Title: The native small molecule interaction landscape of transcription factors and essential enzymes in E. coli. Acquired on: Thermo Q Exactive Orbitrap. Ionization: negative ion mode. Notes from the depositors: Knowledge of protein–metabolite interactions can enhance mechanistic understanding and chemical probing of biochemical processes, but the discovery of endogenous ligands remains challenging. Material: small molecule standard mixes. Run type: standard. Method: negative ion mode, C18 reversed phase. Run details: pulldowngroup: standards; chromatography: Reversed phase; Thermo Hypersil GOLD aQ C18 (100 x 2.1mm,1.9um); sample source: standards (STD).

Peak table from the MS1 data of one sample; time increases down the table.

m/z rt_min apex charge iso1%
464.301 4.17 4.5e6 1 29
265.086 4.17 3.9e5 - -
193.101 4.17 3.4e5 - -
232.982 4.17 3.2e5 - -
548.253 4.17 2.2e5 - -
263.128 4.17 1.3e5 - -
492.136 4.20 5.5e7 1 25
622.093 4.20 1.5e6 1 24
576.088 4.20 1.2e6 1 25
606.116 4.20 9.6e5 1 43
496.128 4.20 5.6e5 1 31
562.107 4.20 5.5e5 1 28
560.108 4.20 3.9e5 1 51
736.074 4.20 2.8e5 - -
690.067 4.20 2.4e5 - -
752.051 4.20 2.3e5 - -
706.046 4.20 2.3e5 - -
532.275 4.20 2.1e5 - -
363.905 4.20 1.4e5 - -
339.199 4.22 3.4e6 1 20
321.113 4.22 3.5e5 - -
492.844 4.22 1.2e5 - -
390.065 4.24 1.2e6 1 21
332.947 4.24 2.0e5 - -
644.049 4.24 1.2e5 - -
181.049 4.25 9.5e5 1 11
362.904 4.28 7.3e5 - -
194.081 4.28 1.3e5 - -
229.180 4.28 1.3e5 - -
230.984 4.32 3.8e5 - -
653.300 4.33 3.9e5 1 40
307.077 4.35 3.5e5 - -
368.045 4.35 2.5e5 - -
370.042 4.35 1.6e5 - -
373.183 4.36 1.6e7 1 24
255.196 4.36 1.4e6 1 16
397.106 4.36 2.2e5 - -
487.164 4.36 1.5e5 - -
247.962 4.36 1.5e5 - -
475.089 4.36 1.5e5 - -
609.065 4.36 1.4e5 - -
601.144 4.36 1.3e5 - -
479.107 4.38 3.2e5 1 37
623.045 4.38 2.3e5 1 31
651.040 4.38 2.2e5 - -
241.180 4.38 1.5e5 - -
232.993 4.38 1.3e5 - -
509.064 4.39 5.3e5 1 22
371.174 4.39 4.8e5 1 23
341.233 4.39 2.3e5 1 25
248.971 4.39 2.2e5 - -
313.238 4.39 1.4e5 - -
459.112 4.39 1.3e5 - -
571.064 4.39 1.3e5 1 51
481.096 4.39 1.3e5 - -
277.144 4.41 7.1e7 1 18
335.197 4.41 5.8e6 1 20
407.102 4.41 4.5e6 1 19
391.124 4.41 2.4e6 1 28
521.082 4.41 1.3e6 1 31
537.059 4.41 1.2e6 1 21
491.125 4.41 1.0e6 1 39
233.154 4.41 7.3e5 1 16
505.104 4.41 6.9e5 1 39
493.087 4.41 5.8e5 1 29
345.131 4.41 4.9e5 1 18
259.086 4.41 4.6e5 1 13
243.108 4.41 3.9e5 - -
381.202 4.41 3.8e5 1 24
377.145 4.41 3.8e5 1 27
213.605 4.41 2.9e5 - -
208.097 4.41 2.5e5 - -
639.248 4.41 2.3e5 1 29
379.107 4.41 2.2e5 - -
216.968 4.41 1.9e5 - -
623.270 4.41 1.5e5 1 47
365.127 4.41 1.5e5 - -
245.106 4.41 1.4e5 - -
350.934 4.41 1.4e5 - -
176.034 4.41 1.3e5 - -
613.348 4.41 1.2e5 - -
477.109 4.42 4.1e5 1 43
289.086 4.42 3.2e5 - -
667.017 4.42 1.8e5 - -
441.106 4.42 1.7e5 1 42
607.068 4.42 1.6e5 - -
273.102 4.42 1.4e5 - -
563.157 4.42 1.3e5 - -
635.062 4.42 1.2e5 1 53
157.122 4.44 2.2e6 1 9
287.081 4.44 3.7e5 - -
271.104 4.44 1.7e5 - -
202.989 4.44 1.3e5 - -
417.038 4.44 1.3e5 - -
257.212 4.46 1.3e5 - -
330.949 4.47 1.2e5 - -
425.102 4.49 1.9e5 1 31
296.944 4.50 2.0e5 - -
243.196 4.50 1.5e5 - -
382.061 4.52 3.4e7 1 20
